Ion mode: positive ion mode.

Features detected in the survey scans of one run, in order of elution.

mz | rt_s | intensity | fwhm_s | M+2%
158.969 | 643 | 4.6e1 | 5 | -
139.994 | 643 | 2.8e1 | 14 | -
705.339 | 643 | 1.1e1 | 4 | -
261.234 | 643 | 2.7e1 | 7 | -
158.008 | 643 | 1.2e1 | 16 | -
367.154 | 644 | 3.0e1 | 5 | -
111.987 | 644 | 1.6e1 | 4 | -
412.229 | 644 | 1.3e1 | 5 | -
100.512 | 644 | 3.5e1 | 21 | -
731.308 | 644 | 3.1e1 | 5 | -
497.317 | 644 | 1.7e1 | 3 | -
100.020 | 644 | 9.1e0 | 3 | -
354.283 | 645 | 4.5e1 | 7 | -
115.973 | 645 | 2.3e1 | 8 | -
141.001 | 645 | 1.7e1 | 6 | -
450.233 | 645 | 1.0e1 | 2 | -
733.318 | 645 | 1.0e1 | 6 | -
335.266 | 645 | 4.7e1 | 9 | -
659.367 | 645 | 1.7e1 | 9 | -
367.159 | 646 | 3.2e1 | 4 | -
102.095 | 646 | 1.7e1 | 15 | -
595.299 | 646 | 2.7e1 | 10 | -
100.015 | 647 | 1.1e1 | 3 | -
577.290 | 648 | 3.0e1 | 4 | -
130.971 | 649 | 2.3e1 | 12 | -
113.970 | 650 | 5.6e1 | 9 | -
158.965 | 650 | 4.1e1 | 6 | -
452.253 | 651 | 1.7e1 | 4 | -
112.523 | 651 | 1.5e1 | 6 | -
102.100 | 652 | 1.3e1 | 4 | -
158.969 | 654 | 4.7e1 | 15 | -
128.955 | 654 | 2.4e1 | 4 | -
351.152 | 654 | 1.3e1 | 6 | -
111.987 | 654 | 1.3e1 | 4 | -
492.276 | 655 | 2.0e1 | 3 | -
112.520 | 655 | 1.6e1 | 3 | -
139.993 | 655 | 3.9e1 | 8 | -
184.991 | 655 | 2.5e1 | 5 | -
201.018 | 655 | 1.9e1 | 16 | -
100.511 | 656 | 2.9e1 | 5 | -
115.973 | 657 | 2.2e1 | 4 | -
506.276 | 657 | 2.4e1 | 7 | -
182.983 | 658 | 2.3e1 | 3 | -
467.140 | 658 | 1.3e1 | 4 | -
113.967 | 658 | 4.1e1 | 5 | -
558.178 | 658 | 2.5e1 | 5 | -
520.272 | 659 | 3.3e1 | 4 | -
143.964 | 659 | 3.1e1 | 9 | -
142.976 | 659 | 1.1e1 | 3 | -
487.258 | 659 | 5.8e1 | 7 | -
527.251 | 659 | 3.8e1 | 7 | -
140.993 | 660 | 1.6e1 | 6 | -
561.189 | 660 | 1.7e1 | 6 | -
112.524 | 660 | 1.3e1 | 7 | -
470.245 | 661 | 1.1e1 | 4 | -
577.278 | 662 | 2.5e1 | 6 | -
201.016 | 663 | 2.1e1 | 6 | -
333.139 | 663 | 9.1e0 | 3 | -
139.997 | 663 | 2.5e1 | 4 | -
335.267 | 664 | 1.6e1 | 6 | -
577.288 | 665 | 2.6e1 | 7 | -
166.001 | 665 | 8.7e0 | 4 | -
366.385 | 665 | 1.1e1 | 3 | -
128.957 | 666 | 2.5e1 | 10 | -
494.330 | 666 | 2.3e1 | 8 | -
334.251 | 666 | 4.8e1 | 6 | -
527.254 | 666 | 2.5e1 | 5 | -
637.216 | 666 | 1.6e1 | 4 | -
112.520 | 666 | 1.2e1 | 3 | -
506.262 | 667 | 2.3e1 | 5 | -
580.296 | 667 | 5.6e1 | 9 | -
143.963 | 667 | 2.6e1 | 3 | -
128.960 | 667 | 2.4e1 | 6 | -
353.273 | 667 | 2.1e1 | 4 | -
480.309 | 668 | 3.7e1 | 9 | -
602.268 | 668 | 1.5e1 | 4 | -
112.964 | 668 | 1.2e1 | 12 | -
182.986 | 669 | 2.1e1 | 9 | -
186.978 | 669 | 1.8e1 | 4 | -
500.272 | 669 | 1.1e1 | 5 | -
334.169 | 669 | 1.1e1 | 5 | -
452.255 | 669 | 5.3e1 | 8 | -
113.969 | 669 | 4.3e1 | 23 | -
102.095 | 669 | 1.3e1 | 7 | -
112.520 | 669 | 1.2e1 | 3 | -
982.539 | 669 | 1.2e1 | 4 | -
542.334 | 670 | 2.7e1 | 6 | -
619.261 | 670 | 2.6e1 | 9 | -
141.007 | 670 | 1.0e1 | 3 | -
159.975 | 670 | 1.0e1 | 4 | -
184.991 | 670 | 2.2e1 | 6 | -
184.088 | 670 | 9.2e0 | 4 | -
635.215 | 671 | 4.5e1 | 12 | -
111.524 | 671 | 2.0e1 | 5 | -
101.076 | 671 | 1.2e1 | 5 | -
632.209 | 672 | 3.8e1 | 12 | -
115.968 | 672 | 1.8e1 | 16 | -
287.136 | 672 | 1.4e1 | 6 | -
596.327 | 673 | 2.1e1 | 6 | -
139.993 | 673 | 3.3e1 | 13 | -
542.328 | 673 | 1.7e1 | 5 | -
158.968 | 674 | 3.4e1 | 14 | -
130.974 | 674 | 1.7e1 | 7 | -
481.287 | 674 | 8.7e0 | 6 | -
532.363 | 674 | 3.0e1 | 4 | -
128.957 | 674 | 2.6e1 | 6 | -
497.320 | 675 | 5.2e1 | 8 | -
1024.588 | 675 | 1.1e1 | 6 | -
537.306 | 675 | 6.1e1 | 6 | -
560.387 | 675 | 3.0e1 | 4 | -
982.546 | 675 | 1.3e1 | 3 | -
1026.553 | 676 | 1.6e1 | 6 | -
560.393 | 677 | 3.3e1 | 4 | -
281.096 | 677 | 1.2e1 | 4 | -
536.252 | 677 | 1.0e1 | 4 | -
101.079 | 677 | 9.1e0 | 2 | -
529.249 | 678 | 3.6e1 | 6 | -
354.286 | 678 | 2.7e1 | 5 | -
560.187 | 678 | 2.1e1 | 5 | -
443.185 | 678 | 1.0e1 | 5 | -
489.268 | 679 | 4.3e1 | 7 | -
559.180 | 679 | 2.3e1 | 3 | -
111.524 | 679 | 2.0e1 | 12 | -
1011.538 | 679 | 1.7e1 | 5 | -
461.310 | 679 | 9.6e0 | 2 | -
568.231 | 679 | 1.1e1 | 6 | -
982.559 | 680 | 3.5e1 | 6 | -
186.969 | 680 | 2.2e1 | 3 | -
366.371 | 680 | 1.2e1 | 4 | -
532.354 | 680 | 2.2e1 | 4 | -
561.395 | 680 | 9.1e0 | 4 | -
527.254 | 681 | 2.8e1 | 5 | -
563.198 | 681 | 2.7e1 | 4 | -
955.601 | 681 | 2.1e1 | 4 | -
410.208 | 681 | 1.8e1 | 4 | -
128.952 | 681 | 1.6e1 | 3 | -
102.097 | 681 | 1.2e1 | 4 | -
111.987 | 681 | 1.1e1 | 5 | -
488.249 | 681 | 4.8e1 | 4 | -
143.964 | 681 | 2.0e1 | 5 | -
392.191 | 681 | 1.9e1 | 4 | -
370.178 | 681 | 1.0e1 | 2 | -
501.292 | 682 | 9.1e0 | 4 | -
632.204 | 682 | 3.6e1 | 11 | -
471.153 | 682 | 2.8e1 | 7 | -
561.185 | 682 | 2.6e1 | 6 | -
275.207 | 682 | 1.7e1 | 5 | -
112.521 | 683 | 1.8e1 | 21 | -
617.218 | 683 | 9.1e0 | 5 | -
490.273 | 683 | 2.1e1 | 4 | -
558.188 | 683 | 1.9e1 | 3 | -
184.080 | 683 | 1.6e1 | 4 | -
596.330 | 683 | 1.6e1 | 3 | -
1025.583 | 683 | 1.1e1 | 4 | -
370.172 | 683 | 9.9e0 | 4 | -
287.635 | 684 | 3.2e1 | 8 | -
637.202 | 684 | 2.1e1 | 6 | -
500.292 | 684 | 1.6e1 | 8 | -
580.289 | 684 | 6.0e1 | 5 | -
997.613 | 684 | 3.0e1 | 4 | -
635.201 | 685 | 4.9e1 | 8 | -
633.213 | 685 | 4.5e1 | 5 | -
489.269 | 685 | 4.0e1 | 7 | -
288.635 | 685 | 3.0e1 | 4 | -
240.107 | 685 | 2.2e1 | 6 | -
337.164 | 685 | 1.4e1 | 6 | -
102.094 | 685 | 1.0e1 | 4 | -
130.973 | 685 | 1.3e1 | 6 | -
1027.630 | 685 | 1.1e1 | 5 | -
542.324 | 686 | 4.3e1 | 4 | -
619.258 | 686 | 2.9e1 | 9 | -
619.271 | 687 | 2.9e1 | 8 | -
502.341 | 687 | 1.6e1 | 4 | -
300.984 | 687 | 9.1e0 | 3 | -
184.993 | 688 | 2.3e1 | 8 | -
158.971 | 688 | 2.7e1 | 7 | -
104.112 | 688 | 9.1e0 | 3 | -
497.321 | 689 | 4.8e1 | 7 | -
1051.624 | 689 | 3.2e1 | 5 | -
158.967 | 689 | 2.9e1 | 13 | -
993.629 | 689 | 1.4e1 | 5 | -
261.229 | 690 | 5.8e1 | 8 | -
546.794 | 690 | 1.5e1 | 3 | -
262.229 | 690 | 1.4e1 | 6 | -
480.313 | 690 | 5.9e1 | 10 | -
569.252 | 690 | 2.4e1 | 3 | -
597.312 | 691 | 5.9e1 | 4 | -
559.177 | 691 | 1.6e1 | 7 | -
140.998 | 691 | 1.6e1 | 3 | -
401.293 | 691 | 9.2e0 | 8 | -
533.365 | 692 | 2.4e1 | 8 | -
155.004 | 692 | 2.2e1 | 3 | -
637.217 | 692 | 1.7e1 | 2 | -
570.238 | 692 | 1.0e1 | 5 | -
128.955 | 692 | 1.8e1 | 3 | -
546.366 | 693 | 5.0e1 | 4 | -
508.296 | 693 | 2.0e1 | 9 | -
571.263 | 693 | 1.7e1 | 5 | -
334.263 | 693 | 1.6e1 | 6 | -
139.990 | 693 | 3.8e1 | 4 | -
